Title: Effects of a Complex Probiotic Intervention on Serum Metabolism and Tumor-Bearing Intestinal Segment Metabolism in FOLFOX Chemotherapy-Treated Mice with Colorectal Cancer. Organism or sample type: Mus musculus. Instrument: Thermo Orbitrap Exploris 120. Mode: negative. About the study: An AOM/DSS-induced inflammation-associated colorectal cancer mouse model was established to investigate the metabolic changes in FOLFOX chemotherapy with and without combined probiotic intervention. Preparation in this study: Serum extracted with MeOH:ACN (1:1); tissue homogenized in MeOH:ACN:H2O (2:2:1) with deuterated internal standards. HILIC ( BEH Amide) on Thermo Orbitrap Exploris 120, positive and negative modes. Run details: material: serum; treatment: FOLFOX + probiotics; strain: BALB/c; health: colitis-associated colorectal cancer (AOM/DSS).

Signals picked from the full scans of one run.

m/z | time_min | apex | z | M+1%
395.098 | 2.86 | 1.9e5 | - | -
235.973 | 2.86 | 1.6e5 | - | -
422.133 | 2.86 | 1.4e5 | - | -
137.035 | 2.86 | 1.3e5 | - | -
1039.054 | 2.86 | 9.8e4 | - | -
307.046 | 2.86 | 9.3e4 | - | -
378.071 | 2.86 | 7.3e4 | - | -
1081.091 | 2.86 | 7.0e4 | 2 | 162
772.059 | 2.86 | 5.3e4 | - | -
413.977 | 2.86 | 5.3e4 | - | -
394.102 | 2.86 | 5.1e4 | - | -
100.040 | 2.86 | 5.0e4 | - | -
278.076 | 2.86 | 4.7e4 | - | -
323.078 | 2.86 | 4.4e4 | - | -
79.957 | 2.88 | 1.2e6 | - | -
423.130 | 2.88 | 5.9e5 | 1 | 15
1187.626 | 2.88 | 5.5e5 | 1 | 48
415.144 | 2.88 | 5.1e5 | - | -
346.989 | 2.88 | 2.4e5 | - | -
912.044 | 2.88 | 2.2e5 | - | -
360.096 | 2.88 | 1.7e5 | - | -
266.018 | 2.88 | 1.5e5 | - | -
1144.096 | 2.88 | 1.5e5 | - | -
1146.099 | 2.88 | 1.3e5 | - | -
1073.602 | 2.88 | 1.2e5 | - | -
1197.619 | 2.88 | 1.0e5 | 2 | 73
365.112 | 2.88 | 1.0e5 | - | -
298.077 | 2.88 | 8.8e4 | - | -
106.980 | 2.88 | 5.8e4 | - | -
279.981 | 2.88 | 4.9e4 | - | -
244.101 | 2.88 | 3.3e4 | - | -
999.106 | 2.89 | 1.6e6 | 1 | 55
1124.119 | 2.89 | 1.1e6 | 1 | 79
303.232 | 2.89 | 1.0e6 | 1 | 22
253.107 | 2.89 | 9.2e5 | 1 | 15
125.006 | 2.89 | 8.5e5 | - | -
1061.613 | 2.89 | 7.1e5 | 1 | 90
936.599 | 2.89 | 6.8e5 | 2 | 59
281.995 | 2.89 | 5.9e5 | - | -
1186.626 | 2.89 | 4.2e5 | - | -
125.004 | 2.89 | 4.2e5 | - | -
1062.113 | 2.89 | 4.1e5 | 2 | 158
1124.621 | 2.89 | 3.8e5 | 1 | 88
874.593 | 2.89 | 3.8e5 | 1 | 82
811.585 | 2.89 | 3.7e5 | 2 | 51
374.035 | 2.89 | 3.3e5 | - | -
999.606 | 2.89 | 3.2e5 | 1 | 68
812.584 | 2.89 | 3.1e5 | - | -
328.235 | 2.89 | 1.3e5 | - | -
381.083 | 2.89 | 1.2e5 | - | -
813.084 | 2.89 | 1.1e5 | - | -
1143.096 | 2.89 | 1.1e5 | - | -
83.231 | 2.89 | 9.1e4 | - | -
1144.598 | 2.89 | 8.7e4 | - | -
1136.611 | 2.89 | 8.4e4 | - | -
81.953 | 2.89 | 8.1e4 | - | -
886.081 | 2.89 | 8.0e4 | - | -
331.011 | 2.89 | 7.9e4 | - | -
155.046 | 2.89 | 5.5e4 | - | -
298.245 | 2.89 | 4.3e4 | - | -
297.279 | 2.89 | 4.3e4 | - | -
135.970 | 2.89 | 3.4e4 | - | -
132.038 | 2.89 | 3.3e4 | - | -
1021.085 | 2.90 | 1.9e5 | - | -
181.000 | 2.90 | 1.9e5 | - | -
947.590 | 2.90 | 1.2e5 | 2 | 83
1010.097 | 2.90 | 1.1e5 | 2 | 80
1018.083 | 2.90 | 8.9e4 | 1 | 101
914.041 | 2.90 | 7.2e4 | - | -
409.078 | 2.90 | 7.0e4 | - | -
338.011 | 2.90 | 6.7e4 | - | -
255.249 | 2.90 | 5.4e4 | - | -
207.044 | 2.90 | 5.3e4 | - | -
257.938 | 2.90 | 4.5e4 | - | -
311.294 | 2.90 | 4.5e4 | - | -
185.056 | 2.90 | 4.4e4 | - | -
271.227 | 2.90 | 4.1e4 | - | -
403.101 | 2.91 | 7.5e5 | 1 | 17
181.028 | 2.91 | 5.7e5 | - | -
278.980 | 2.91 | 3.7e5 | - | -
771.059 | 2.91 | 2.8e5 | - | -
379.067 | 2.91 | 2.7e5 | - | -
271.154 | 2.91 | 2.4e5 | - | -
166.028 | 2.91 | 2.3e5 | - | -
243.098 | 2.91 | 2.2e5 | - | -
1037.058 | 2.91 | 1.7e5 | - | -
357.109 | 2.91 | 1.5e5 | - | -
286.059 | 2.91 | 1.5e5 | - | -
227.128 | 2.91 | 1.3e5 | - | -
132.867 | 2.91 | 1.3e5 | - | -
898.069 | 2.91 | 1.2e5 | - | -
199.072 | 2.91 | 9.5e4 | - | -
169.061 | 2.91 | 9.1e4 | - | -
539.001 | 2.91 | 8.2e4 | - | -
789.028 | 2.91 | 8.1e4 | - | -
1059.039 | 2.91 | 7.5e4 | - | -
94.980 | 2.91 | 7.1e4 | - | -
788.032 | 2.91 | 6.1e4 | - | -
299.258 | 2.91 | 5.3e4 | - | -
90.009 | 2.91 | 5.2e4 | - | -
474.107 | 2.91 | 5.0e4 | - | -
163.024 | 2.91 | 4.7e4 | - | -
292.034 | 2.91 | 4.2e4 | - | -
119.034 | 2.92 | 2.0e6 | 1 | 4
126.019 | 2.92 | 1.8e6 | 1 | 6
239.076 | 2.92 | 1.5e6 | 1 | 8
143.034 | 2.92 | 1.4e6 | 1 | 8
71.014 | 2.92 | 1.4e6 | 1 | 4
131.034 | 2.92 | 6.9e5 | - | -
332.078 | 2.92 | 6.6e5 | 1 | 13
492.118 | 2.92 | 4.8e5 | 1 | 17
555.153 | 2.92 | 4.4e5 | 1 | 22
149.045 | 2.92 | 4.2e5 | - | -
324.092 | 2.92 | 3.9e5 | - | -
521.032 | 2.92 | 3.7e5 | - | -
411.982 | 2.92 | 3.7e5 | - | -
191.019 | 2.92 | 3.6e5 | - | -
85.029 | 2.92 | 3.3e5 | - | -
87.008 | 2.92 | 3.1e5 | - | -
82.029 | 2.92 | 2.5e5 | - | -
554.156 | 2.92 | 2.3e5 | - | -
396.004 | 2.92 | 2.0e5 | - | -
116.035 | 2.92 | 1.9e5 | - | -
331.082 | 2.92 | 1.9e5 | - | -
125.024 | 2.92 | 1.6e5 | - | -
364.091 | 2.92 | 1.5e5 | - | -
95.013 | 2.92 | 1.5e5 | - | -
147.029 | 2.92 | 1.4e5 | - | -
425.108 | 2.92 | 1.4e5 | - | -
809.012 | 2.92 | 1.3e5 | - | -
103.003 | 2.92 | 1.3e5 | - | -
934.027 | 2.92 | 1.3e5 | - | -
491.122 | 2.92 | 1.2e5 | - | -
82.954 | 2.92 | 1.1e5 | - | -
130.998 | 2.92 | 1.1e5 | - | -
283.067 | 2.92 | 1.1e5 | - | -
288.973 | 2.92 | 1.0e5 | - | -
116.928 | 2.92 | 9.0e4 | - | -
115.040 | 2.92 | 9.0e4 | - | -
83.013 | 2.92 | 8.9e4 | - | -
122.975 | 2.92 | 8.7e4 | - | -
225.087 | 2.92 | 8.0e4 | - | -
88.004 | 2.92 | 6.5e4 | - | -
133.014 | 2.92 | 6.2e4 | - | -
398.001 | 2.92 | 6.0e4 | - | -
648.040 | 2.92 | 5.4e4 | - | -
351.096 | 2.92 | 5.4e4 | - | -
97.029 | 2.92 | 5.3e4 | - | -
188.056 | 2.92 | 5.1e4 | - | -
270.251 | 2.92 | 4.9e4 | - | -
136.862 | 2.92 | 4.9e4 | - | -
236.970 | 2.92 | 4.7e4 | - | -
394.078 | 2.92 | 4.1e4 | - | -
218.998 | 2.92 | 3.8e4 | - | -
485.067 | 2.92 | 3.1e4 | - | -
141.016 | 2.93 | 1.8e6 | - | -
271.003 | 2.93 | 1.7e6 | 1 | 4
547.167 | 2.93 | 1.1e6 | 1 | 22
286.977 | 2.93 | 6.9e5 | - | -
139.026 | 2.93 | 3.6e5 | - | -
119.976 | 2.93 | 3.1e5 | - | -
558.983 | 2.93 | 2.8e5 | - | -
206.010 | 2.93 | 2.5e5 | - | -
225.112 | 2.93 | 2.5e5 | - | -
546.171 | 2.93 | 2.4e5 | - | -
433.973 | 2.93 | 2.1e5 | - | -
427.125 | 2.93 | 2.0e5 | - | -
105.019 | 2.93 | 1.9e5 | - | -
417.999 | 2.93 | 1.8e5 | - | -
437.073 | 2.93 | 1.6e5 | - | -
302.072 | 2.93 | 1.6e5 | - | -
543.015 | 2.93 | 1.4e5 | - | -
574.956 | 2.93 | 1.1e5 | - | -
580.969 | 2.93 | 1.1e5 | - | -
363.998 | 2.93 | 1.1e5 | - | -
311.060 | 2.93 | 1.0e5 | - | -
455.083 | 2.93 | 9.1e4 | - | -
221.983 | 2.93 | 8.6e4 | - | -
361.006 | 2.93 | 7.8e4 | - | -
181.123 | 2.93 | 7.8e4 | - | -
309.279 | 2.93 | 7.7e4 | - | -
512.141 | 2.93 | 7.7e4 | - | -
183.028 | 2.93 | 7.5e4 | - | -
449.946 | 2.93 | 6.8e4 | - | -
426.128 | 2.93 | 6.6e4 | - | -
329.248 | 2.93 | 5.5e4 | - | -
564.996 | 2.93 | 5.4e4 | - | -
206.030 | 2.93 | 4.1e4 | - | -
165.040 | 2.93 | 4.1e4 | - | -
379.972 | 2.93 | 3.9e4 | - | -
116.071 | 2.94 | 1.4e6 | - | -
119.035 | 2.94 | 8.6e5 | 1 | 9
208.984 | 2.94 | 8.4e5 | - | -
269.138 | 2.94 | 2.9e5 | - | -
293.068 | 2.94 | 1.3e5 | - | -
167.020 | 2.94 | 1.1e5 | - | -
224.958 | 2.94 | 1.1e5 | - | -
329.028 | 2.94 | 8.7e4 | - | -
199.010 | 2.94 | 8.3e4 | - | -
365.088 | 2.94 | 8.1e4 | - | -
291.026 | 2.94 | 7.7e4 | - | -
335.078 | 2.94 | 5.5e4 | - | -
466.136 | 2.94 | 4.9e4 | - | -
330.031 | 2.94 | 4.8e4 | - | -
284.061 | 2.94 | 3.9e4 | - | -
461.975 | 2.94 | 3.8e4 | - | -
210.980 | 2.94 | 3.4e4 | - | -
320.028 | 2.94 | 3.3e4 | - | -
158.045 | 2.94 | 2.4e4 | - | -
102.056 | 2.96 | 4.3e5 | - | -
209.948 | 2.96 | 2.7e5 | - | -
407.129 | 2.96 | 1.3e5 | - | -
267.009 | 2.96 | 1.1e5 | - | -
291.005 | 2.96 | 1.0e5 | - | -
398.122 | 2.96 | 8.6e4 | - | -
216.062 | 2.96 | 6.0e4 | - | -
299.005 | 2.96 | 4.8e4 | - | -
436.076 | 2.96 | 4.7e4 | - | -
261.028 | 2.96 | 4.5e4 | - | -
226.995 | 2.96 | 4.0e4 | - | -
194.905 | 2.96 | 3.8e4 | - | -
325.087 | 2.97 | 5.6e5 | 1 | 14
213.012 | 2.97 | 4.7e5 | - | -
254.014 | 2.97 | 2.5e5 | - | -
229.007 | 2.97 | 1.5e5 | - | -
258.082 | 2.97 | 8.9e4 | - | -
425.123 | 2.97 | 6.3e4 | - | -
219.047 | 2.97 | 5.2e4 | - | -
223.097 | 2.97 | 4.5e4 | - | -
469.159 | 2.97 | 3.2e4 | - | -
344.082 | 2.97 | 3.2e4 | - | -
274.060 | 2.98 | 2.4e5 | - | -
314.064 | 2.98 | 1.5e5 | - | -
236.004 | 2.98 | 7.0e4 | - | -
117.068 | 2.98 | 4.5e4 | - | -
219.977 | 2.98 | 4.1e4 | - | -
143.991 | 2.98 | 3.2e4 | - | -
236.051 | 2.98 | 3.2e4 | - | -
293.211 | 2.98 | 2.4e4 | - | -
199.037 | 2.99 | 7.3e5 | - | -
215.128 | 2.99 | 2.1e5 | - | -
751.900 | 2.99 | 2.1e5 | 2 | 54
721.890 | 2.99 | 1.9e5 | 2 | 56
260.022 | 2.99 | 1.2e5 | - | -
160.061 | 2.99 | 4.8e4 | - | -
765.917 | 3.00 | 4.6e5 | 2 | 75
162.939 | 3.00 | 4.2e5 | - | -
735.907 | 3.00 | 4.0e5 | 2 | 77
180.066 | 3.01 | 4.5e5 | - | -
154.036 | 3.01 | 1.8e5 | - | -
87.020 | 3.01 | 1.2e5 | - | -
278.087 | 3.03 | 1.4e6 | 1 | 10
271.105 | 3.03 | 1.2e6 | 1 | 10
244.058 | 3.03 | 9.3e5 | - | -
296.134 | 3.03 | 8.2e5 | - | -
113.024 | 3.03 | 6.7e5 | - | -
217.022 | 3.03 | 5.1e5 | - | -
129.019 | 3.03 | 2.8e5 | - | -
566.233 | 3.03 | 2.6e5 | - | -
223.081 | 3.03 | 2.6e5 | - | -
71.014 | 3.03 | 2.5e5 | - | -
198.074 | 3.03 | 2.3e5 | - | -
244.082 | 3.03 | 2.2e5 | - | -
262.092 | 3.03 | 2.1e5 | - | -
200.032 | 3.03 | 1.9e5 | - | -
146.082 | 3.03 | 1.6e5 | - | -
177.040 | 3.03 | 1.5e5 | - | -
135.029 | 3.03 | 1.5e5 | - | -
303.077 | 3.03 | 1.5e5 | - | -
258.074 | 3.03 | 1.3e5 | - | -
253.092 | 3.03 | 1.1e5 | - | -
140.035 | 3.03 | 1.1e5 | - | -
205.035 | 3.03 | 1.0e5 | - | -
171.027 | 3.03 | 8.6e4 | - | -
159.029 | 3.03 | 8.3e4 | - | -
110.024 | 3.03 | 8.2e4 | - | -
237.060 | 3.03 | 6.3e4 | - | -
134.047 | 3.03 | 5.7e4 | - | -
261.080 | 3.03 | 5.6e4 | - | -
156.052 | 3.03 | 5.5e4 | - | -
190.035 | 3.03 | 5.1e4 | - | -
189.066 | 3.03 | 4.5e4 | - | -
154.062 | 3.03 | 4.1e4 | - | -
186.076 | 3.03 | 3.2e4 | - | -
506.887 | 3.04 | 1.7e6 | 1 | 11
187.001 | 3.04 | 1.7e6 | - | -
686.808 | 3.04 | 1.5e6 | 1 | 17
310.933 | 3.04 | 1.4e6 | 1 | 8
410.001 | 3.04 | 8.9e5 | 1 | 12
784.785 | 3.04 | 8.3e5 | 1 | 23
142.975 | 3.04 | 5.8e5 | - | -
604.863 | 3.04 | 5.5e5 | 1 | 13
159.965 | 3.04 | 4.6e5 | - | -
434.946 | 3.04 | 4.0e5 | - | -
882.762 | 3.04 | 3.9e5 | 1 | 30
201.016 | 3.04 | 3.7e5 | - | -
87.008 | 3.04 | 3.4e5 | - | -
605.957 | 3.04 | 3.0e5 | - | -
228.063 | 3.04 | 2.8e5 | - | -
312.024 | 3.04 | 2.6e5 | - | -
221.066 | 3.04 | 2.4e5 | - | -
314.979 | 3.04 | 2.4e5 | - | -
510.932 | 3.04 | 2.3e5 | - | -
648.848 | 3.04 | 2.1e5 | 1 | 37
238.993 | 3.04 | 1.8e5 | - | -
550.875 | 3.04 | 1.8e5 | - | -
980.738 | 3.04 | 1.7e5 | - | -
221.983 | 3.04 | 1.7e5 | - | -
172.985 | 3.04 | 1.6e5 | - | -
262.048 | 3.04 | 1.5e5 | - | -
99.008 | 3.04 | 1.5e5 | - | -
267.089 | 3.04 | 1.4e5 | - | -
788.763 | 3.04 | 1.4e5 | - | -
840.751 | 3.04 | 1.3e5 | - | -
377.209 | 3.04 | 1.2e5 | - | -
221.154 | 3.04 | 1.2e5 | - | -
984.716 | 3.04 | 1.2e5 | - | -
218.021 | 3.04 | 1.2e5 | - | -
147.946 | 3.04 | 1.2e5 | - | -
235.120 | 3.04 | 1.0e5 | - | -
203.014 | 3.04 | 1.0e5 | - | -
494.955 | 3.04 | 1.0e5 | - | -
210.087 | 3.04 | 9.9e4 | - | -
1080.702 | 3.04 | 9.8e4 | - | -
608.909 | 3.04 | 9.7e4 | - | -
510.883 | 3.04 | 9.5e4 | - | -
824.721 | 3.04 | 9.4e4 | - | -
238.092 | 3.04 | 9.2e4 | - | -
199.001 | 3.04 | 9.1e4 | - | -
756.761 | 3.04 | 8.4e4 | - | -
842.750 | 3.04 | 7.7e4 | - | -
465.968 | 3.04 | 7.6e4 | - | -
160.992 | 3.04 | 7.4e4 | - | -
757.758 | 3.04 | 6.8e4 | - | -
396.978 | 3.04 | 6.2e4 | - | -
202.071 | 3.04 | 6.0e4 | - | -
670.835 | 3.04 | 5.8e4 | - | -
758.751 | 3.04 | 5.3e4 | - | -
86.024 | 3.04 | 5.2e4 | - | -
367.991 | 3.04 | 5.1e4 | - | -
468.922 | 3.04 | 5.1e4 | - | -
144.066 | 3.04 | 4.8e4 | - | -
509.861 | 3.04 | 4.7e4 | - | -
76.312 | 3.04 | 4.7e4 | - | -
103.956 | 3.04 | 4.6e4 | - | -
220.178 | 3.04 | 4.4e4 | - | -
125.035 | 3.04 | 4.3e4 | - | -
411.885 | 3.04 | 4.2e4 | - | -
414.954 | 3.04 | 4.1e4 | - | -
646.873 | 3.05 | 2.0e6 | 1 | 17
588.832 | 3.05 | 1.1e6 | 1 | 12
392.879 | 3.05 | 9.1e5 | 1 | 8
507.979 | 3.05 | 7.7e5 | - | -
490.855 | 3.05 | 7.0e5 | 1 | 10
744.850 | 3.05 | 7.0e5 | - | -
294.902 | 3.05 | 6.9e5 | - | -
407.986 | 3.05 | 6.5e5 | - | -
269.089 | 3.05 | 6.4e5 | 1 | 11
505.962 | 3.05 | 6.4e5 | - | -
114.980 | 3.05 | 5.6e5 | - | -
246.020 | 3.05 | 4.3e5 | - | -
242.043 | 3.05 | 3.6e5 | - | -
454.917 | 3.05 | 3.6e5 | - | -
714.894 | 3.05 | 3.5e5 | - | -
158.969 | 3.05 | 3.3e5 | - | -
336.970 | 3.05 | 3.1e5 | - | -
436.905 | 3.05 | 2.7e5 | - | -
249.025 | 3.05 | 2.7e5 | - | -
412.955 | 3.05 | 2.6e5 | - | -
509.977 | 3.05 | 2.4e5 | - | -
532.923 | 3.05 | 2.3e5 | - | -
353.208 | 3.05 | 2.2e5 | 1 | 21
391.151 | 3.05 | 2.1e5 | - | -
982.727 | 3.05 | 2.1e5 | - | -
267.074 | 3.05 | 2.0e5 | - | -
137.996 | 3.05 | 1.8e5 | - | -
128.071 | 3.05 | 1.8e5 | - | -
75.008 | 3.05 | 1.8e5 | - | -
338.928 | 3.05 | 1.8e5 | - | -
212.956 | 3.05 | 1.8e5 | - | -
310.009 | 3.05 | 1.8e5 | - | -
356.939 | 3.05 | 1.7e5 | - | -
226.048 | 3.05 | 1.7e5 | - | -
742.775 | 3.05 | 1.6e5 | - | -
296.900 | 3.05 | 1.6e5 | - | -
690.806 | 3.05 | 1.5e5 | - | -
534.881 | 3.05 | 1.5e5 | - | -
452.900 | 3.05 | 1.4e5 | - | -
453.895 | 3.05 | 1.3e5 | - | -
644.798 | 3.05 | 1.2e5 | - | -
381.239 | 3.05 | 1.1e5 | - | -
904.719 | 3.05 | 1.1e5 | - | -
196.059 | 3.05 | 1.0e5 | - | -
379.224 | 3.05 | 1.0e5 | - | -
181.071 | 3.05 | 9.9e4 | - | -
299.001 | 3.05 | 9.3e4 | - | -
97.977 | 3.05 | 9.2e4 | - | -
552.872 | 3.05 | 8.7e4 | - | -
202.938 | 3.05 | 8.6e4 | - | -
463.952 | 3.05 | 8.5e4 | - | -
